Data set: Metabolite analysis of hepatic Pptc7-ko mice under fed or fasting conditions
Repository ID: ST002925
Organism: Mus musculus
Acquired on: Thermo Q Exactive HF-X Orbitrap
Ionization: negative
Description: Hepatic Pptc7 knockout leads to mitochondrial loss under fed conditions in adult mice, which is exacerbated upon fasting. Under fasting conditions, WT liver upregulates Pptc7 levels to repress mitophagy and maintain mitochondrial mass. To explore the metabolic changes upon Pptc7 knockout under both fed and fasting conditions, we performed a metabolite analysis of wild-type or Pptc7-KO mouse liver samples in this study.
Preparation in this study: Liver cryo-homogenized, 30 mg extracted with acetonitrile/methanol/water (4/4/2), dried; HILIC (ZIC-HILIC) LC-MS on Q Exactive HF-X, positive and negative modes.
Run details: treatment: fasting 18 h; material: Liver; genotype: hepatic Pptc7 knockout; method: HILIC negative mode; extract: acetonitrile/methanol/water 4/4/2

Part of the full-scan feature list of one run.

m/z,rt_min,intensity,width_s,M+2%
229.1553,7.09,2.7e6,7,-
838.5605,7.09,2.1e6,8,-
823.5612,7.09,1.9e6,8,-
71.0127,7.09,1.8e6,6,-
870.6152,7.09,1.1e6,8,-
478.2937,7.09,8.4e5,23,-
476.2778,7.09,7.8e5,24,-
508.2218,7.09,7.3e5,8,-
111.0077,7.10,2.8e6,13,-
768.5539,7.10,1.6e6,7,-
191.0190,7.10,1.3e6,81,-
320.0442,7.10,1.0e6,6,-
843.5493,7.10,9.6e5,8,-
500.2782,7.10,9.4e5,30,-
175.0240,7.11,7.9e5,7,-
233.0298,7.11,2.5e6,164,-
123.9010,7.11,1.1e6,9,-
825.5751,7.11,8.6e5,6,-
859.5321,7.12,5.1e6,4,-
861.5493,7.12,4.6e6,3,18
146.0271,7.12,2.5e6,12,-
770.5706,7.12,1.5e6,6,17
87.0077,7.12,1.1e6,3,-
740.5239,7.12,9.9e5,7,-
114.9352,7.12,9.4e5,17,-
140.9075,7.12,8.2e5,3,-
830.5915,7.12,7.6e5,6,26
827.5950,7.12,7.1e5,6,-
769.5579,7.12,6.4e5,6,-
124.9870,7.12,6.3e5,12,-
797.5459,7.12,5.5e5,6,-
210.0435,7.14,2.2e6,12,5
84.9501,7.14,1.6e6,7,-
208.9852,7.14,1.6e6,11,36
480.3092,7.14,1.5e6,19,-
819.5498,7.15,3.3e6,6,26
73.0284,7.15,1.1e6,105,-
833.5189,7.16,4.8e6,3,20
792.5763,7.16,2.8e6,4,-
790.5636,7.16,2.7e6,3,-
